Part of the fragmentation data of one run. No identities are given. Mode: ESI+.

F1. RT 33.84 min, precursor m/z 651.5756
        m/z rel_int (%)
   634.3297           8
   633.5643          13
   607.1542           5
   593.3599          34
   575.5295          11
   355.1570           5
   354.2356         100
   296.2126          34
   280.2107          39
   263.2292           6
   256.0356          24
   186.0616          14
   172.0227          10
   158.0757           7

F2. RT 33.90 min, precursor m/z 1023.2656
        m/z rel_int (%)
  1013.5083          23
  1005.6853          22
  1004.7742          86
   981.7256          22
   980.5238          30
   952.1266          23
   938.6726          66
   937.5837          57
   936.5695          52
   935.4906         100
   903.7401          43
   902.5994          24
   883.3031          31
   877.1489          36

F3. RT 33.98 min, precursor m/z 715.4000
        m/z rel_int (%)
   715.4001           7
   659.3397          33
   603.2767         100
   547.2143          17
   491.1533           1

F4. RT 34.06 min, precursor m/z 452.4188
        m/z rel_int (%)
   404.9326          12
   402.1416          13
   354.9815          13
   350.6806          16
   343.8976          13
   254.9167          14
   244.9777          15
   174.1482         100
   134.1461          14
   128.9534          29
   112.9810          12

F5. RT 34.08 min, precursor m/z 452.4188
        m/z rel_int (%)
   435.3842          28
   434.4722         100
   424.4556          12
   417.4058          10
   409.0913           9
   407.4276          93
   406.4013          25
   399.4222          10
   394.4108          29
   389.2188          11
   367.9160          13
   323.1933           8
   282.3122           7
   227.0764           8

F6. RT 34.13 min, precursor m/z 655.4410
        m/z rel_int (%)
   647.6066          27
   645.9427          22
   638.6616          50
   637.5938          49
   636.8886          26
   611.4778          27
   599.4548         100
   597.3215          28
   567.4340          30
   559.4137          18
   537.0526          19
   353.3094          20
   348.9295          22
   259.1618          17

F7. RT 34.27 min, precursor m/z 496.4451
        m/z rel_int (%)
   487.7397          13
   479.3810          59
   478.3782         100
   451.3205          48
   440.2404          15
   438.2589          11
   433.3826          11
   424.3426           6
   415.1131           7
   411.1215          19
   363.4232           7
   296.2169           7
   280.2064          36
   184.1131          11

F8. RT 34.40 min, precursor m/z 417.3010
        m/z rel_int (%)
   401.2358           3
   400.2598         100
   399.3796           3
   372.3205           1
   334.1913          49
   305.2794           3
   304.1848           3
   278.2196           3
   214.2181           2
   212.1975           3
   205.9957          28
   170.0070          10

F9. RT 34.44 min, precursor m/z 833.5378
        m/z rel_int (%)
   816.4539          30
   815.6033          46
   797.7673          22
   790.5885          40
   774.4662          48
   770.6869          37
   748.4287          34
   747.4520          33
   746.5885         100
   713.9160          35
   692.5475          23
   652.6772          25
   549.1747          22
   281.0463          22

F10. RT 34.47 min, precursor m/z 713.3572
        m/z rel_int (%)
   695.4954          23
   694.3950           7
   682.6670           6
   668.4072           6
   655.3894           7
   654.5625           6
   650.3575         100
   649.6763          24
   628.0842          18
   615.5791          14
   593.4752           6
   511.9586          10
   405.4432           6
   403.2290           7

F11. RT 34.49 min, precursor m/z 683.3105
        m/z rel_int (%)
   666.3312         100
   665.3599           7
   664.6171           3
   653.8185           2
   638.3352          10
   627.7519           2
   625.6155           2
   598.2188           3
   585.7144           1
   542.0245           1
   498.4588           2
   343.2955           2
   291.2508           1
   283.2874           1

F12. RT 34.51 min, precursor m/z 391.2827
        m/z rel_int (%)
   374.1591           1
   373.3327           5
   331.1554           2
   328.3536           1
   307.0516           1
   279.1042         100
   261.0593          26
   251.1141           2
   166.9481          15
   148.9355          86
   113.0332          28

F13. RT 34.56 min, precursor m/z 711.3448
        m/z rel_int (%)
   694.6302          22
   693.5107         100
   692.6016          40
   666.5005          57
   653.4165          56
   652.6980          62
   630.3278          25
   626.4734          17
   613.6004          39
   612.7725          38
   591.8514          29
   569.3571          22
   427.4145          17
   249.1617          22

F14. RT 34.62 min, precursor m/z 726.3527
        m/z rel_int (%)
   708.8494           7
   707.6792           8
   667.6880           2
   665.8254           3
   641.1041           3
   638.7521           2
   628.5741          52
   627.4991         100
   615.4658           3
   605.6918           6
   541.3370           2
   507.5223           2
   471.5693           3
   346.2716           2

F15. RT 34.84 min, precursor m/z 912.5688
        m/z rel_int (%)
   584.2432           8
   583.2388           6
   528.2163          52
   527.2126          51
   510.2055         100
   509.2027         100
   425.2642           3
   385.2725           5
   374.2137           7
   373.2099          10
   198.9735          17
   176.9917          18
   142.9476          21
   124.9371          43

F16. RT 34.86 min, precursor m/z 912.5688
        m/z rel_int (%)
   894.5625           3
   893.4742           2
   867.5458           2
   825.6484           2
   562.3505           1
   561.3561           2
   528.3013           3
   527.2723           2
   511.2189           6
   510.2278          55
   509.2131         100
   385.2583          31

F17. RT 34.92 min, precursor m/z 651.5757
        m/z rel_int (%)
   633.2877          34
   615.5474          20
   566.1645          26
   483.1936          19
   457.4459          19
   341.3105         100
   340.0677          51
   311.8528          19
   294.1419          25
   293.2698          21
   278.1871          39
   267.1536          21
   214.1775          19
   161.1181          19

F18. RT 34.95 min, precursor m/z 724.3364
        m/z rel_int (%)
   715.5714           9
   707.4651           7
   706.6436          37
   705.7537          11
   681.5942          12
   660.5770          10
   626.5698          36
   625.5840         100
   623.6360           8
   612.9683           8
   590.4875          15
   532.2815          12
   466.7766           8
   391.0136          11

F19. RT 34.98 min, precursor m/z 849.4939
        m/z rel_int (%)
   831.6194          76
   813.5651           7
   793.6195           9
   757.5363          25
   751.5659           7
   708.6619           9
   695.5225          13
   621.5564          17
   582.5916           7
   465.1880          22
   385.3172         100
   311.2101           8
   293.1905           8
   265.1165           6

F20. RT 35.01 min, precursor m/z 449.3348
        m/z rel_int (%)
   432.3708          13
   431.2731         100
   427.2105           2
   413.3355           3
   407.0445           2
   404.3723           2
   389.2124           4
   371.2633           5
   364.0459           3
   337.1905           2
   311.2607           2
   266.3291           2
   235.0159           3
   233.1161           3

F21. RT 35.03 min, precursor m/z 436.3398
        m/z rel_int (%)
   419.3444           7
   251.0465           7
   225.9807           6
   212.9466           9
   210.9486          16
   209.1012           6
   184.9791           5
   172.1528           8
   171.1487          25
   155.1249          11
   154.1218          29
   149.0228          26
   106.8736           6
    98.9839         100

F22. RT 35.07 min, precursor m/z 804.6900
        m/z rel_int (%)
   786.5521          50
   761.3009          12
   746.6149          48
   745.7242          20
   744.8203           8
   663.5453          53
   661.7827           6
   621.5788           6
   619.5353           9
   507.7135           6
   435.4773          31
   433.4170         100
   341.2183           6
   184.0972           9

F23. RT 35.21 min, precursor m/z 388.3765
        m/z rel_int (%)
   312.0879          53
   220.0871          40
   135.0391         100
   134.8409          34
   133.0856          43
   128.9539          53
    95.0858          54

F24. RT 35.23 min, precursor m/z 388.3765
        m/z rel_int (%)
   371.2390         100
   370.4344          45
   361.3921          29
   352.1489          39
   343.1577          49
   328.1197          37
   325.1945          48
   314.1648          23
   284.1502          16
   259.2599          17
   245.0604          22
   225.1884          42
   163.0333          38
   135.0566          54

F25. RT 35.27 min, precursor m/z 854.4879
        m/z rel_int (%)
   854.4817         100
   836.7299           3
   798.5463          32
   797.7736           8
   767.5676           3
   669.5852           7
   633.4049           4
   620.4343          18
   616.3735          17
   615.4120           8
   602.4144          24
   600.3199           9
   582.4073           6
   398.1509           9

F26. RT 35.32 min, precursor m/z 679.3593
        m/z rel_int (%)
   662.0208         100
   623.4120          41
   621.0831          63
   611.3666          24
   595.7851          85
   509.1171          82
   484.4073          55
   465.2779          66
   449.5297          22
   426.4270          21
   413.1268          17
   215.2024          48

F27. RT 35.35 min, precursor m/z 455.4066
        m/z rel_int (%)
   438.2543          15
   437.3913          34
   411.2804           7
   400.1022          28
   399.0714         100
   398.0991           7
   323.3272          12
   313.3460           5
   243.0399           6
   224.9424          21
   223.9978          15
   223.0684           8
   217.1166           5
   174.0790          12

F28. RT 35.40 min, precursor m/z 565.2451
        m/z rel_int (%)
   510.0061           3
   509.1877         100
   501.3048           1
   453.1134           6
   377.2054           3
   335.1387          15
   279.1389           5
   271.2044           8
   241.2371           4
   223.1624           1
   215.1208           4
   159.1062           1

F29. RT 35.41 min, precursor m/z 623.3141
        m/z rel_int (%)
   567.2581         100
   566.3740          30
   511.1968          34
   510.2103          18
   455.2666           5
   435.1594          21
   434.1333          17
   433.1488           7
   337.1951           8
   336.1816          10
   335.1801           7
   273.1526           6
   272.1660           9
   271.2104           5

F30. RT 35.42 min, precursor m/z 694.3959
        m/z rel_int (%)
   676.1221          11
   639.4046          14
   638.5346         100
   637.4857          17
   520.2921           7
   437.1124           4
   387.9975          14
   359.1806           4
   353.1556          18
   342.1674           5
   184.1068           5

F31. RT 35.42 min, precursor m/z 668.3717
        m/z rel_int (%)
   623.3140         100
   622.3110          10
   511.1895          28
   510.1861          17
   455.1268          12
   454.1238          11
   435.1577          17
   434.1563          15
   433.1515           7
   280.1167          11
   279.1132          10
   272.2083           5
   224.0543           8
   223.0507          11

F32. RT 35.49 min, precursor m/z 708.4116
        m/z rel_int (%)
   652.4814          20
   649.2426          65
   623.9731          78
   621.5620         100
   617.8694          71
   569.5842          60
   534.6030          73
   424.6670          71
   422.4146          68
   400.9459          59
   268.0414          45
   157.0905          20

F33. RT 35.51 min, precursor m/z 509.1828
        m/z rel_int (%)
   509.1810          12
   453.1252         100
   397.0593           4
   297.0974           2
   279.0947           8
   241.0547           1
   223.0308          12

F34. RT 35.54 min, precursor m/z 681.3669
        m/z rel_int (%)
   649.4536          22
   639.5822          27
   638.3743          34
   622.4025         100
   621.4380          27
   618.5936          29
   607.3458          71
   598.8297          24
   561.9479          49
   531.6204          33
   388.3519          24
   341.3501          45
   323.3861          27
   239.2582          29

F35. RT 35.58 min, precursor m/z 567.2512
        m/z rel_int (%)
   511.1958         100
   510.2849          42
   455.1777           5
   454.1516           6
   379.1788           5
   378.2457           7
   377.1430           6
   337.2611           9
   336.2253           5
   335.1960           5
   280.1591           4
   273.2477           5
   271.2122           6
   241.2373           4

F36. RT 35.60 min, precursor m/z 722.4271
        m/z rel_int (%)
   704.7051          52
   703.6875          27
   692.0292          22
   628.2217          36
   624.6167         100
   599.6290          30
   483.4679          63
   196.1789          29
   154.9221           9

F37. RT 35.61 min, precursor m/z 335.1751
        m/z rel_int (%)
   295.1625           1
   283.2421          10
   281.2010           7
   279.0403         100
   277.2021          13
   271.1879          38
   243.1080          41
   222.9933          16
   221.0703           3
   215.1641           5
   213.2008           3
   205.0379           3
   197.1362           3
   193.0962           2

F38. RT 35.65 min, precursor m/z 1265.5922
        m/z rel_int (%)
  1108.6909           9
   648.4210           3
   645.3430          62
   644.3025         100
   643.3312          44
   518.3089           2

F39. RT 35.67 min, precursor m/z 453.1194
        m/z rel_int (%)
   398.0267           4
   397.0782         100
   297.1277           2
   279.0951           9
   241.0371           3
   223.0302          26
   205.0317           1

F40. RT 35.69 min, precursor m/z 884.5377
        m/z rel_int (%)
   866.8627          33
   845.3040          50
   841.1960          46
   825.2555          12
   797.6655         100
   699.6105           5
   660.4552          13
   624.2484          35
   421.2502           6

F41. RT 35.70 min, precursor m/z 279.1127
        m/z rel_int (%)
   261.1683          11
   251.1901           9
   235.0866          11
   223.0780         100
   215.1385          12
   205.0180          10
   119.0820          15
    97.0949           9

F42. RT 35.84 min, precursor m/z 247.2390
        m/z rel_int (%)
   219.2315          10
   205.2184          18
   192.2113           4
   191.1477          10
   163.1284          30
   149.1502         100
   137.1305           9
   135.1591          55
   133.1359           2
   121.1344          34

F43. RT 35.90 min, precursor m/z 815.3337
        m/z rel_int (%)
   783.3760           4
   723.8259           4
   717.4481           6
   699.2941           4
   619.1401           4
   506.5886           5
   465.2322          12
   431.2120           6
   430.7235           5
   342.2930           4
   308.0334           4
   185.0766          12
   184.0726         100
   116.9735           5

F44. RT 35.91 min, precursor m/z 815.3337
        m/z rel_int (%)
   815.3281         100
   796.8484           6
   756.2345          15
   717.5488          13
   691.4526          10
   604.2207           6
   557.4800           8
   531.2081           6
   520.3705           7
   465.2385          32
   435.8857           3
   428.1911           5
   392.3585           5
   374.2859          13

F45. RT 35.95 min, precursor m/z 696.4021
        m/z rel_int (%)
   678.5145         100
   640.4312          21
   621.4503          23
   599.5934          26
   598.9170          49
   567.4407          21
   535.7708          25
   530.1910          25
   456.0711          24
   429.2687          22
   400.0328          23
   364.1459          36
   311.3465          20
   237.0347          23

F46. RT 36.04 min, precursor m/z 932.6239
        m/z rel_int (%)
   932.6122         100
   914.5885          53
   896.4692          28
   892.7183          14
   847.6464          27
   793.3788          12
   786.5013          12
   763.7521          13
   760.6945          13
   664.3261          13
   627.3895          18
   621.3076          15
   592.3537          12
   525.7726          13

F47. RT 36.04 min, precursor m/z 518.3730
        m/z rel_int (%)
   473.3164          34
   417.2538          99
   361.1914         100
   305.1292           3

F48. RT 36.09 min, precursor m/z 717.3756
        m/z rel_int (%)
   574.7131           7
   495.2085           7
   487.2339           7
   482.1929           9
   345.3273           6
   219.1733         100
   217.1575          28
   163.1111          16
   142.9256           7
   128.9526          12
   115.0179           6
   113.0060           6
   106.8719           6
    91.9659           9

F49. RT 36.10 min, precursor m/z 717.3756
        m/z rel_int (%)
   700.5648          21
   699.5647         100
   692.5544          50
   686.3773          26
   674.0717          29
   672.9767          25
   658.8793          34
   632.3041          40
   619.6307          24
   517.3728          22
   484.1973          22
   482.1949          21
   405.6835          21
   217.1339          18

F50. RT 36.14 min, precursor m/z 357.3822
        m/z rel_int (%)
   340.3073           5
   338.7204           2
   312.3752          15
   311.2825           4
   300.0537           2
   283.2699           5
   265.3297           5
   259.0787           5
   245.1300         100
   227.1722          17
   191.1896           2
   133.0881          21
   115.0724          43
   113.1396          15

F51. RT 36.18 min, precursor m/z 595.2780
        m/z rel_int (%)
   578.1335         100
   576.5125           5
   559.4160           2
   549.5239           2
   539.0564           7
   531.3922           3
   523.3804           7
   455.5223           3
   433.4791           3
   322.0215          21
   312.3159           3
   282.2923           2
   239.1274          29
   221.1630           2

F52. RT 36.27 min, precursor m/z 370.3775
        m/z rel_int (%)
   353.2413          33
   352.1803         100
   334.2266           8
   328.9551           7
   328.1376          41
   325.2474          41
   312.3506           6
   309.7295          12
   307.1229          19
   288.3405          13
   282.1386          15
   281.0560          12
   227.0822          20
   106.1343           7

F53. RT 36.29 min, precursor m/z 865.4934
        m/z rel_int (%)
   847.4817          14
   780.6266           1
   505.2439         100
   487.1711           2
   481.2151          62
   463.3575           1
   407.3282          10
   383.2834           7
   361.2889           1

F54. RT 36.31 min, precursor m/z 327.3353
        m/z rel_int (%)
   310.3343          26
   309.2716          30
   291.2485           4
   285.1672           3
   281.2765          20
   271.2981           3
   267.0650           8
   253.2394           5
   250.9978         100
   250.0897           4
   244.8831           5
   174.9239          10
   161.1784           3
   133.1498           4

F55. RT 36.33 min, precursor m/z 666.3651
        m/z rel_int (%)
   621.3089         100
   565.2455          14
   509.1839          40
   453.1211           9
   433.1522           6
   335.1759          11
   279.1136           9
   271.2047           8
   243.1741           1
   223.0513           5
   215.1423           3
   213.1632           1

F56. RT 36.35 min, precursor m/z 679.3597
        m/z rel_int (%)
   662.5334         100
   661.4423          70
   660.6328          14
   641.1217          18
   621.4787          16
   619.3755          53
   616.6993          28
   610.9016          14
   593.9507          28
   558.6832          30
   493.5925          22
   410.1425          30
   366.4455          19
   184.0268          17

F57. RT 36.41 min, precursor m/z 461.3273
        m/z rel_int (%)
   445.3016          12
   444.2901         100
   443.3026          70
   408.3772           2
   379.3096           2
   378.2223          24
   360.2973           8
   323.3206           3
   322.2903          35
   266.2686           2
   220.0362           1
   207.9826           9
   206.0533           5
   170.0632           2

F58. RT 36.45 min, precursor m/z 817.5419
        m/z rel_int (%)
   799.6451           8
   755.7915           2
   738.6169           2
   733.3535           2
   691.6545           2
   688.4105          18
   633.2675           5
   632.2527         100
   592.5072           2
   576.2781          58
   538.3650           3
   506.2582           2
   463.3575           2
   219.1970           4

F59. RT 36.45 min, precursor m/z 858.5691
        m/z rel_int (%)
   771.4876           6
   743.0844           1
   706.8177           2
   691.5085           2
   673.5139          33
   651.5317          16
   487.2200           2
   443.2534           2
   417.6788           2
   207.9973         100
   184.0727          23
   120.9657          19
   110.0211           5
    95.0853           3

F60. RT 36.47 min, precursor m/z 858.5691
        m/z rel_int (%)
   841.6157           2
   840.5323          10
   826.1998           2
   822.6493           4
   802.6262           2
   773.6117           3
   771.5282          47
   760.4900          14
   744.5098           2
   673.5177         100
   651.5325          21
   298.3160           2
   207.9882           9
   184.1679           2

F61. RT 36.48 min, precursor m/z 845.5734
        m/z rel_int (%)
   819.7419           3
   802.5125           3
   760.3850           4
   721.4960           4
   704.4810           4
   662.4820           4
   519.0947           3
   484.3752           3
   405.0834           4
   282.2321           3
   219.1737         100
   203.1445           4
   184.0726          13
   163.1113          20

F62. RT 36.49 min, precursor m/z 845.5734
        m/z rel_int (%)
   827.5242          52
   817.5144           6
   802.7035           8
   801.6476          12
   786.6077          30
   785.0751           9
   731.3896           6
   721.5975           8
   700.6246           6
   688.3430          14
   660.7759           7
   632.3583          54
   576.3332         100
   219.1320          10

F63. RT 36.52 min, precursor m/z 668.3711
        m/z rel_int (%)
   623.3140         100
   622.3122          12
   567.2524           8
   566.2512           3
   511.1898          25
   510.1866          15
   509.1848           3
   455.1255           4
   454.1255           4
   336.1797           6
   280.1165           3
   279.1136           3
   272.2083           4
   223.0508           3

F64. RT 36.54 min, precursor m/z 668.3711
        m/z rel_int (%)
   650.3290           5
   624.3545           3
   623.3931         100
   622.3632          15
   608.4207           3
   596.5798           2
   583.5327           2
   582.9153           3
   570.6077           2
   566.2704           2
   512.7452           1
   453.0735           1
   299.2920           1

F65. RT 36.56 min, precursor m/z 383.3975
        m/z rel_int (%)
   366.3738          10
   365.3555          74
   338.3317         100
   337.3307          15
   323.2135          32
   301.0508          12
   253.1003          14
   247.2227          24
   239.2047          15
   229.2543          12
   193.1920          11
   179.1585          11
   174.0015          10
   161.1017           9

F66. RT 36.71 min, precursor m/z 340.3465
        m/z rel_int (%)
   323.2778         100
   322.3504           5
   305.2659          48
   303.3449           3
   284.3054           2
   270.2939           3
   256.2667           3
   255.2738           2
   242.2421           2
   241.1998           2
   227.2596           2
   199.2384           2
   185.1241           2
   171.0838           2

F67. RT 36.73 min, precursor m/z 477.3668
        m/z rel_int (%)
   460.3503          45
   459.4073         100
   445.4166          14
   433.0634          11
   432.3181           7
   421.5110          10
   419.2195          12
   395.2248          12
   394.4252           7
   391.7619           7
   388.3837          10
   341.3029           7
   225.8068           7
   172.1059           8

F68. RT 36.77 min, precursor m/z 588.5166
        m/z rel_int (%)
   570.4630           3
   544.7385           2
   544.0480           2
   543.4111          45
   526.3934           2
   525.4872         100
   453.4028           4
   394.2946           1

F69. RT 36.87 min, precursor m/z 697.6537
        m/z rel_int (%)
   681.5795           9
   654.2885           6
   642.3694          21
   640.5076           6
   614.3563          11
   613.1777           8
   600.5639         100
   565.4745          11
   498.4518           9
   433.3382          15
   416.4712          10
   355.3227           6
   322.1413           6
   184.9708           7

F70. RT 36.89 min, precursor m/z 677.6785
        m/z rel_int (%)
   666.6047           2
   665.8244           6
   660.6666           2
   659.6600           9
   617.7511           3
   592.3599           3
   492.8994           3
   340.2842          40
   339.3015         100
   338.3147          50
   322.3110           7
   321.3390           3
   311.3682           3
   283.2168           2

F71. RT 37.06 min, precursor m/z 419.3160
        m/z rel_int (%)
   402.2714           2
   401.3515           3
   307.1968           2
   293.1327          20
   289.0911          11
   279.1601           3
   275.0699         100
   261.1169          10
   148.9587           4
   141.0631           7
   127.0738          56
   113.0519           6
    85.0999          13
    71.0933           6

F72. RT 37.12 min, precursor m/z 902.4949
        m/z rel_int (%)
   816.3219           1
   815.4854          38
   804.5870           9
   735.5493           4
   718.3140           3
   717.5500         100
   695.5382          12
   574.3959           1
   500.2404           2
   402.3136           2
   207.9240           5

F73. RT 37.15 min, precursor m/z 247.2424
        m/z rel_int (%)
   219.2226          15
   205.2042          18
   191.1878          74
   179.2035           5
   177.1543          59
   165.1914          28
   163.1592          75
   151.1924          24
   149.1733          72
   137.0945          20
   135.0998         100
   121.1284          38
   111.1241           3
   109.1293           9

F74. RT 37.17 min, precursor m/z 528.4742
        m/z rel_int (%)
   519.8827           9
   512.3504          15
   511.4315         100
   510.4333          39
   493.5070          20
   492.3356          10
   483.4055          52
   470.2306          11
   465.2872          55
   423.4012          24
   395.2787          17
   351.2950          10
   349.1838          11
   267.2220          11

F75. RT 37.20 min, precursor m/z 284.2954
        m/z rel_int (%)
   267.2150          20
   266.2368         100
   265.2435           3
   249.2193           9
   248.2119          54
   247.2544           2
   227.2029           3
   213.2489           3
   199.1583           3
   185.1700           2
   178.2013           2
   171.1358           2
   164.1407           2
   128.1479           2

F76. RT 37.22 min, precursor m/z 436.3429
        m/z rel_int (%)
   419.3290          25
   418.3438           9
   391.2436         100
   376.4083           3
   349.3932           2
   325.9474           4
   324.9125          11
   323.9289           5
   322.9537          14
   321.8398           2
   282.2959          17
   172.1314           2
   171.0974           2
   154.1228           2

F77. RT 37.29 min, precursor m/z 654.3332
        m/z rel_int (%)
   345.9060           7
   290.1899           6
   253.1218          10
   231.0773          19
   229.1577          30
   175.0153           8
   174.0630           6
   159.0799         100
   142.8161           6
   128.0751           6
   109.1022           6
   107.0490          21
   100.0522           6
    95.0502           6

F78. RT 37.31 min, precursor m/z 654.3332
        m/z rel_int (%)
   637.3319          17
   636.4217          19
   610.0206          27
   609.3461         100
   599.3482          17
   569.3599          27
   564.4150          18
   433.4153          18
   391.2694          24
   386.3445          25
   343.0052          17
   283.3499          19
   246.9470          20
   171.1254          16

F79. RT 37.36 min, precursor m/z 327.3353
        m/z rel_int (%)
   309.2246          14
   299.2524           6
   281.2198          20
   267.0049           4
   255.1868           3
   253.1719           5
   250.9759         100
   245.2239           6
   239.1936           6
   227.1969           3
   209.1516           3
   203.0932           2
   183.1402           4
   111.0198           2

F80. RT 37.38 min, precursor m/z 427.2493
        m/z rel_int (%)
   427.2514          39
   409.3579           4
   382.4217           3
   329.1008          60
   287.1460          24
   277.0187           3
   269.1132         100
   263.0158           4
   261.0204          57
   246.9863          51
   195.0319           4
   178.9167          38
   129.0278          11
   111.0550           3

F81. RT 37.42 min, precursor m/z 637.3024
        m/z rel_int (%)
   637.3021          24
   581.2402         100
   525.1781          29
   469.1141           2
   431.1756          18
   393.0848           9
   375.1135           2
   337.0222           3
   233.1533           3

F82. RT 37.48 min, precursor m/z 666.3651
        m/z rel_int (%)
   621.3088         100
   565.2460          13
   509.1840          43
   453.1212           8
   433.1527           7
   377.0893           1
   335.1759          10
   279.1136          12
   271.2048           8
   243.1734           2
   223.0510           4
   215.1425           4
   213.1632           1

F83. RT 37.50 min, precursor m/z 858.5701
        m/z rel_int (%)
   771.4855           7
   760.4260          10
   691.5280           2
   673.5138          35
   651.5339          15
   549.1907           3
   531.1852           5
   509.2027          22
   359.3405           2
   207.9973         100
   184.0724          11
   120.9658          18
   110.0210           3
   109.1012           2

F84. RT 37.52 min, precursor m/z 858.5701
        m/z rel_int (%)
   840.5454           3
   826.8510           5
   800.6294           3
   799.6229           3
   771.5443          56
   760.5770          32
   719.3154           4
   718.5439           4
   675.7258           4
   673.5299         100
   651.5382          20
   531.2291           5
   509.2492          39
   208.0081          18

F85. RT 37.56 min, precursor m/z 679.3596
        m/z rel_int (%)
   661.3931         100
   649.2549          32
   648.4590          41
   644.4563          29
   633.6065          30
   626.1362          19
   624.6857          23
   593.7006          20
   571.1688          27
   555.5538          15
   524.4683          15
   505.3755          66
   322.2688          18
   199.0996          27

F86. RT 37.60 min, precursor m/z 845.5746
        m/z rel_int (%)
   695.4835           2
   662.4741           3
   602.6014           2
   580.0726           1
   526.2906           3
   470.2273          11
   454.1046           2
   364.1853          20
   346.1755           8
   308.9854           1
   219.1734         100
   184.0727           4
   179.1054           4
   163.1111          37

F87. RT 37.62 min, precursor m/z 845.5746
        m/z rel_int (%)
   827.7008           2
   809.5585           1
   802.6686           1
   786.4867           2
   744.4277          12
   688.3860         100
   687.7229           6
   632.4280          26
   582.5370           1
   576.3030           2
   526.3774          12
   470.1899           8
   219.1081           8
   203.1054           2

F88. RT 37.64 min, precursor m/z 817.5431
        m/z rel_int (%)
   800.4277          20
   799.6045          14
   732.4014          17
   719.6000          25
   628.3290          12
   622.5856          12
   621.6052          21
   595.5099          11
   481.2935         100
   463.3103          16
   457.2437          75
   383.2978          12
   362.9994          11
   341.3566          11

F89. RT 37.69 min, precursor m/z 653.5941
        m/z rel_int (%)
   645.7717          30
   635.4668          43
   623.0022          31
   597.4373         100
   568.0441          41
   555.5868          27
   541.4900          31
   447.2579          32
   435.3406          30
   415.1377          29
   387.0941          48
   354.2552          23
   282.2681          23
   166.9600          26

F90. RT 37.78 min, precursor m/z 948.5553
        m/z rel_int (%)
   863.4747           5
   862.4296          14
   861.4290         100
   860.4260          13
   859.4402           5
   845.0889           3
   746.7321           4
   550.1968           9
   533.1930           8
   532.1880           9
   511.2085          26
   510.2064          37
   509.2008          20
   164.9288           4

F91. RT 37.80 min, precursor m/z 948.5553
        m/z rel_int (%)
   930.5640           6
   863.5901          19
   862.4547          10
   861.5300         100
   860.4772          45
   859.4958           4
   838.4529           4
   683.6545           2
   620.1971           7
   619.2582          14
   618.2682           8
   511.1696           6
   510.2766          10
   287.0555           2

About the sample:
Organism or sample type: Mus musculus
Instrument: LTQ Orbitrap Velos
Study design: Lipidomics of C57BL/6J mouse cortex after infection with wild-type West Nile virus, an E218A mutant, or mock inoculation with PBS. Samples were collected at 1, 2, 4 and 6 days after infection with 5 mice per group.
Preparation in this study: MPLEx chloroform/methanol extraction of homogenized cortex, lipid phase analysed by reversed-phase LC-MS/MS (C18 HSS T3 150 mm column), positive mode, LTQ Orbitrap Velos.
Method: LC-MS/MS lipidomics, positive mode, C18 150 mm
Time: 6 days
Treatment: mock (PBS)
Material: brain cortex
Extract: MPLEx chloroform/methanol, lipid phase
Strain: C57BL/6J
Title: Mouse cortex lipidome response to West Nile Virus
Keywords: omics, lipidomics, WNV
